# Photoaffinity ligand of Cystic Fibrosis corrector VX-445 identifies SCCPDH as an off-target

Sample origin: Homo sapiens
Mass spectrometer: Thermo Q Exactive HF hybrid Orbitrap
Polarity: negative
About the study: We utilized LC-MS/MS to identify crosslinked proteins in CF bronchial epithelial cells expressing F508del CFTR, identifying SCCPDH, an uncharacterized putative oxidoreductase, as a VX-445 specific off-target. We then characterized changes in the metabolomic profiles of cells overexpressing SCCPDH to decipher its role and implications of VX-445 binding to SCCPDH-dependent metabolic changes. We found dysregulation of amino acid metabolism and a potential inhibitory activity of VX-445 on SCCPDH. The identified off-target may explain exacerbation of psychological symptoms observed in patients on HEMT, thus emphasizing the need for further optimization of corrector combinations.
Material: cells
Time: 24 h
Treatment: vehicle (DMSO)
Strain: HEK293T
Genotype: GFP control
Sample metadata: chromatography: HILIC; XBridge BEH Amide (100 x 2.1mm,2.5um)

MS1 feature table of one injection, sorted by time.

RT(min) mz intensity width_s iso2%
12.70 106.041 5.1e4 2 -
12.70 146.938 4.8e4 13 -
12.72 89.025 2.1e5 3 -
12.72 134.047 7.4e4 7 -
12.74 132.867 7.9e4 7 -
12.75 89.024 2.1e5 9 -
12.76 134.047 7.0e4 3 -
12.76 90.010 6.2e4 10 -
12.77 190.928 7.2e4 15 -
12.78 116.928 6.8e4 3 -
12.79 134.047 7.0e4 3 -
12.79 107.025 5.1e4 45 -
12.80 112.985 2.0e5 4 -
12.80 106.041 5.7e4 6 -
12.80 95.025 3.2e4 17 -
12.81 121.040 3.0e4 14 -
12.82 505.989 4.4e4 123 -
12.83 146.938 5.3e4 10 -
12.83 111.008 3.2e4 6 -
12.85 112.985 2.0e5 12 -
12.85 132.867 8.1e4 2 -
12.85 134.046 7.7e4 4 -
12.85 104.025 4.4e4 25 -
12.90 134.046 6.6e4 1 -
12.91 116.928 7.3e4 2 -
12.92 134.047 6.8e4 2 -
12.93 78.959 1.5e5 23 -
12.94 132.867 8.0e4 3 -
12.94 90.010 5.4e4 2 -
12.95 89.024 2.2e5 17 -
12.96 604.907 5.9e4 169 -
12.96 112.985 2.0e5 5 -
12.97 190.928 7.8e4 10 -
12.97 90.010 6.3e4 7 -
12.98 134.047 6.9e4 2 -
12.99 116.928 6.1e4 2 -
13.02 106.041 7.0e4 27 -
13.02 91.030 3.0e4 10 -
13.03 146.938 4.9e4 9 -
13.03 576.912 4.0e4 156 -
13.04 116.928 6.3e4 2 -
13.06 134.047 7.4e4 5 -
13.09 90.010 5.5e4 6 -
13.09 104.025 4.2e4 18 -
13.10 116.928 6.7e4 18 -
13.13 134.047 7.1e4 1 -
13.14 109.040 4.2e4 105 -
13.15 134.046 7.8e4 8 -
13.15 95.025 3.6e4 29 -
13.15 146.938 4.9e4 1 -
13.16 216.928 2.6e4 631 -
13.19 89.024 2.0e5 10 -
13.21 132.867 7.8e4 10 -
13.22 90.010 5.7e4 3 -
13.23 112.985 2.1e5 12 -
13.23 91.030 2.9e4 6 -
13.24 146.938 4.6e4 6 -
13.24 558.901 3.3e4 132 -
13.24 111.008 3.5e4 22 -
13.25 78.959 1.5e5 28 -
13.25 146.961 3.5e4 66 -
13.26 121.040 3.1e4 31 -
13.26 90.010 5.2e4 2 -
13.28 132.867 7.9e4 2 -
13.28 90.010 5.4e4 3 -
13.32 112.985 2.0e5 4 -
13.32 89.024 2.0e5 3 -
13.33 134.047 7.1e4 1 -
13.33 132.867 7.6e4 2 -
13.36 132.867 8.3e4 4 -
13.36 111.008 3.2e4 10 -
13.38 134.046 7.2e4 2 -
13.40 112.985 2.0e5 4 -
13.40 89.024 2.1e5 8 -
13.42 190.928 6.2e4 2 -
13.42 116.928 6.4e4 6 -
13.42 91.030 3.1e4 16 -
13.43 106.041 6.6e4 16 -
13.43 132.867 7.2e4 2 -
13.44 190.928 6.2e4 1 -
13.45 90.010 5.5e4 6 -
13.45 107.025 5.1e4 8 -
13.45 111.008 3.3e4 3 -
13.46 192.023 2.9e4 152 -
13.49 89.024 2.1e5 4 -
13.49 132.867 7.3e4 3 -
13.50 104.025 4.3e4 8 -
13.50 121.040 3.2e4 14 -
13.51 134.047 8.0e4 8 -
13.51 106.041 6.7e4 8 -
13.53 132.867 7.8e4 3 -
13.54 90.010 6.2e4 3 -
13.56 109.040 4.0e4 16 -
13.56 111.008 3.5e4 6 -
13.57 107.025 4.7e4 2 -
13.57 104.025 4.3e4 10 -
13.57 190.928 6.8e4 10 -
13.59 116.928 6.6e4 14 -
13.59 89.024 2.2e5 14 -
13.59 112.985 2.1e5 2 -
13.60 134.046 7.8e4 1 -
13.62 106.041 7.3e4 4 -
13.62 134.047 7.6e4 2 -
13.64 112.985 2.0e5 2 -
13.67 112.985 2.0e5 3 -
13.70 78.959 1.4e5 6 -
13.70 90.010 6.2e4 9 -
13.71 134.047 8.2e4 5 -
13.71 116.928 6.6e4 3 -
13.71 106.041 7.8e4 7 -
13.73 111.008 3.4e4 26 -
13.74 107.025 5.1e4 15 -
13.75 132.867 7.4e4 10 -
13.75 116.928 6.0e4 3 -
13.76 190.928 6.2e4 2 -
13.79 190.928 6.0e4 10 -
13.80 112.985 2.1e5 8 -
13.80 106.041 7.5e4 3 -
13.81 116.928 6.3e4 3 -
13.82 89.024 2.1e5 5 -
13.82 107.025 5.4e4 6 -
13.82 94.005 2.6e4 42 -
13.82 78.959 1.4e5 9 -
13.82 90.010 5.8e4 5 -
13.85 89.024 2.0e5 4 -
13.86 134.047 7.6e4 3 -
13.86 106.041 8.0e4 6 -
13.86 116.928 6.3e4 2 -
13.88 116.025 2.7e4 29 -
13.92 132.867 7.0e4 4 -
13.93 134.047 7.8e4 3 -
13.93 90.010 6.1e4 5 -
13.95 190.928 5.7e4 3 -
13.97 78.959 1.4e5 15 -
13.97 134.046 7.9e4 3 -
13.97 132.867 7.5e4 3 -
13.97 107.025 5.2e4 4 -
13.99 116.928 6.4e4 15 -
13.99 190.928 6.2e4 1 -
14.01 121.040 3.2e4 27 -
14.02 132.867 6.6e4 1 -
14.02 107.025 5.4e4 3 -
14.04 190.928 6.0e4 2 -
14.04 132.867 7.0e4 2 -
14.04 164.956 3.6e4 204 -
14.07 106.041 6.0e4 2 -
14.07 89.025 2.0e5 4 -
14.08 112.985 2.2e5 1 -
14.10 106.041 8.0e4 3 -
14.12 132.867 7.4e4 6 -
14.12 134.047 8.6e4 8 -
14.12 107.025 5.3e4 17 -
14.12 111.008 2.9e4 21 -
14.17 90.010 5.6e4 2 -
14.17 134.047 8.0e4 1 -
14.20 112.985 2.2e5 2 -
14.20 89.024 2.1e5 8 -
14.20 134.047 8.0e4 3 -
14.20 132.867 7.5e4 4 -
14.20 104.025 4.8e4 26 -
14.20 90.010 5.8e4 13 -
14.21 106.041 1.0e5 4 -
14.21 109.040 4.6e4 28 -
14.21 91.030 3.4e4 40 -
14.23 95.025 3.6e4 15 -
14.23 112.985 2.0e5 3 -
14.24 112.985 2.0e5 2 -
14.25 132.867 7.3e4 2 -
14.26 116.928 6.1e4 3 -
14.28 106.041 8.7e4 1 -
14.28 134.046 8.4e4 2 -
14.30 112.985 2.2e5 4 -
14.30 132.867 7.9e4 9 -
14.30 116.928 5.9e4 3 -
14.30 106.041 8.6e4 4 -
14.34 134.047 8.3e4 6 -
14.34 146.938 4.3e4 16 -
14.34 89.024 2.1e5 2 -
14.34 190.928 6.2e4 15 -
14.34 91.030 3.4e4 7 -
14.35 107.025 5.4e4 7 -
14.35 109.040 4.2e4 7 -
14.35 121.040 3.6e4 30 -
14.36 106.040 8.4e4 6 -
14.37 90.010 5.7e4 1 -
14.37 109.040 4.2e4 3 -
14.40 134.046 8.2e4 3 -
14.40 90.010 5.9e4 3 -
14.42 109.040 4.2e4 6 -
14.43 78.959 1.3e5 3 -
14.43 112.985 2.2e5 10 -
14.43 116.928 6.3e4 5 -
14.43 146.965 3.8e4 64 -
14.44 190.928 6.6e4 7 -
14.44 146.938 4.0e4 1 -
14.45 146.961 2.9e4 238 -
14.47 78.959 1.3e5 14 -
14.48 132.867 8.2e4 3 -
14.49 106.041 7.9e4 5 -
14.50 90.010 6.2e4 7 -
14.50 95.025 3.6e4 19 -
14.50 83.025 3.1e4 98 -
14.50 107.025 5.7e4 6 -
14.50 104.025 4.6e4 11 -
14.51 132.867 8.4e4 7 -
14.51 134.047 8.2e4 5 -
14.52 112.985 2.1e5 2 -
14.52 93.009 2.6e4 86 -
14.53 116.928 5.9e4 7 -
14.56 91.030 3.5e4 9 -
14.56 106.041 8.4e4 3 -
14.58 134.046 9.0e4 4 -
14.58 109.040 4.2e4 9 -
14.59 112.985 2.2e5 7 -
14.59 89.024 1.9e5 2 -
14.59 91.030 2.9e4 2 -
14.61 116.928 6.0e4 10 -
14.61 134.046 9.1e4 1 -
14.62 95.025 3.6e4 5 -
14.63 90.010 5.9e4 5 -
14.65 146.938 4.4e4 22 -
14.66 106.041 9.2e4 4 -
14.66 107.025 5.6e4 5 -
14.67 112.985 2.1e5 10 -
14.67 109.040 4.1e4 2 -
14.68 89.024 2.1e5 13 -
14.68 190.928 7.0e4 8 -
14.68 146.965 4.0e4 9 -
14.70 78.959 1.2e5 3 -
14.70 90.010 6.0e4 4 -
14.70 134.046 8.2e4 6 -
14.72 78.959 1.2e5 4 -
14.74 121.040 3.7e4 34 -
14.74 146.965 4.2e4 4 -
14.78 78.959 1.2e5 2 -
14.78 95.025 3.5e4 2 -
14.78 191.019 2.5e5 1 -
14.78 107.025 5.6e4 5 -
14.79 106.041 9.2e4 7 -
14.79 190.928 6.1e4 3 -
14.81 109.040 4.6e4 42 -
14.83 78.959 1.2e5 4 -
14.83 104.025 4.8e4 17 -
14.83 112.985 2.3e5 2 -
14.85 89.024 2.2e5 2 -
14.85 134.046 1.0e5 6 -
14.85 90.010 6.4e4 3 -
14.85 107.025 5.6e4 8 -
14.86 112.985 2.1e5 2 -
14.86 90.010 5.4e4 3 -
14.88 174.956 2.4e5 2 -
14.88 90.010 6.1e4 2 -
14.89 78.959 1.2e5 3 -
14.90 134.046 8.3e4 2 -
14.91 90.010 5.5e4 2 -
14.92 89.024 2.0e5 5 -
14.92 146.965 4.5e4 6 -
14.92 112.985 2.2e5 5 -
14.93 106.041 9.0e4 11 -
14.93 116.928 6.1e4 6 -
14.93 116.025 2.9e4 53 -
14.93 78.959 1.2e5 3 -
14.94 174.956 2.4e5 3 -
14.94 158.978 2.8e4 32 -
14.95 191.019 2.4e5 2 -
14.96 90.010 5.8e4 4 -
14.97 134.046 7.9e4 3 -
14.97 91.030 3.4e4 28 -
14.98 191.019 2.3e5 2 -
14.98 107.025 5.6e4 3 -
14.98 146.965 4.3e4 3 -
15.00 174.956 2.4e5 5 -
15.00 111.008 2.2e4 24 -
15.01 89.025 1.9e5 2 -
15.02 107.025 5.5e4 3 -
15.02 95.025 3.5e4 7 -
15.03 89.024 2.0e5 5 -
15.04 134.046 8.3e4 3 -
15.04 90.010 6.4e4 4 -
15.04 190.928 6.4e4 15 -
15.05 191.019 2.4e5 4 -
15.05 107.024 5.7e4 2 -
15.06 78.959 1.2e5 7 -
15.06 116.928 5.9e4 4 -
15.06 112.985 2.2e5 5 -
15.07 104.025 4.6e4 17 -
15.07 90.010 5.7e4 3 -
15.08 94.005 2.9e4 98 -
15.09 134.046 8.0e4 6 -
15.11 89.024 2.0e5 10 -
15.12 112.985 2.1e5 1 -
15.12 146.965 4.9e4 13 -
15.13 190.928 5.9e4 6 -
15.14 107.025 5.3e4 4 -
15.14 95.025 3.7e4 4 -
15.14 83.025 3.2e4 40 -
15.16 174.956 2.4e5 3 -
15.17 91.030 3.1e4 2 -
15.17 191.019 2.2e5 3 -
15.17 106.041 7.3e4 4 -
15.17 107.025 5.7e4 7 -
15.18 104.025 4.5e4 8 -
15.19 91.030 3.2e4 3 -
15.21 121.040 3.5e4 9 -
15.21 78.959 1.2e5 8 -
15.22 174.956 2.3e5 3 -
15.22 112.985 2.2e5 8 -
15.22 191.019 2.2e5 2 -
15.22 134.047 8.1e4 5 -
15.22 106.041 7.0e4 4 -
15.23 116.928 5.7e4 2 -
15.23 164.956 3.5e4 40 -
15.24 146.965 4.9e4 1 -
15.24 190.928 6.2e4 6 -
15.25 174.956 2.2e5 2 -
15.25 191.019 2.2e5 2 -
15.25 89.024 2.0e5 2 -
15.25 95.025 3.7e4 15 -
15.28 78.959 1.2e5 11 -
15.28 107.025 5.3e4 5 -
15.29 106.041 8.3e4 4 -
15.29 90.010 5.9e4 5 -
15.29 116.025 2.9e4 38 -
15.29 112.985 2.3e5 3 -
15.29 89.024 2.0e5 10 -
15.29 134.047 8.0e4 6 -
15.30 104.025 4.3e4 3 -
15.31 190.928 6.4e4 4 -
15.31 107.025 5.5e4 2 -
15.32 132.867 9.3e4 4 -
15.33 90.010 5.7e4 3 -
15.33 91.030 3.2e4 8 -
15.33 104.025 4.3e4 2 -
15.34 174.956 2.3e5 4 -
15.34 106.041 7.1e4 2 -
15.36 132.867 9.1e4 1 -
15.36 134.046 6.9e4 1 -
15.36 116.928 5.9e4 8 -
15.36 191.019 1.9e5 5 -
15.37 90.010 5.9e4 7 -
15.37 134.047 7.7e4 2 -
15.38 104.025 4.4e4 3 -
15.38 121.040 3.6e4 13 -
15.38 174.956 2.3e5 3 -
15.41 116.928 5.2e4 4 -
15.42 112.985 2.2e5 5 -
15.42 132.867 1.0e5 6 -
15.42 107.025 5.5e4 7 -
15.43 106.041 8.8e4 4 -
15.44 174.956 2.2e5 3 -
15.44 95.025 3.7e4 9 -
15.45 89.024 1.9e5 2 -
15.45 191.019 1.9e5 1 -
15.46 191.019 2.0e5 4 -
15.47 104.025 4.5e4 10 -
15.48 190.928 6.4e4 7 -
15.48 107.025 6.0e4 2 -
15.49 146.938 4.4e4 49 -
15.49 116.928 5.6e4 6 -
15.50 132.867 1.0e5 3 -
15.50 90.010 5.8e4 3 -
15.51 112.985 2.3e5 11 -
15.51 107.025 5.9e4 7 -
15.51 174.956 2.3e5 2 -
15.51 109.040 4.2e4 22 -
15.51 191.019 1.8e5 2 -
15.51 190.928 6.3e4 6 -
15.52 89.024 2.0e5 5 -
15.53 78.959 1.1e5 2 -
15.53 106.041 8.0e4 6 -
15.53 83.025 2.7e4 14 -
15.55 90.010 5.9e4 6 -
15.57 146.965 5.4e4 10 -
15.57 134.046 7.6e4 3 -
15.58 78.959 1.1e5 5 -
15.58 174.956 2.3e5 6 -
15.59 132.867 9.8e4 6 -
15.59 191.019 1.8e5 3 -
15.62 106.041 7.6e4 1 -
15.62 107.025 5.8e4 3 -
15.64 174.956 2.2e5 1 -
15.64 106.041 8.1e4 6 -
15.64 104.025 4.6e4 8 -
15.66 90.010 5.5e4 4 -
15.67 174.956 2.3e5 5 -
15.67 146.965 5.4e4 2 -
15.67 146.938 4.2e4 5 -
15.68 78.959 1.1e5 3 -
15.68 190.928 6.6e4 4 -
15.68 116.928 5.5e4 2 -
15.68 146.965 5.1e4 2 -
15.70 116.928 5.6e4 2 -
15.71 89.024 2.0e5 7 -
15.71 191.019 1.7e5 4 -
15.71 146.965 5.5e4 1 -
15.71 146.938 4.4e4 7 -
15.71 164.956 3.6e4 91 -
15.73 78.959 1.1e5 6 -
15.73 116.928 5.5e4 2 -
15.74 107.025 5.9e4 7 -
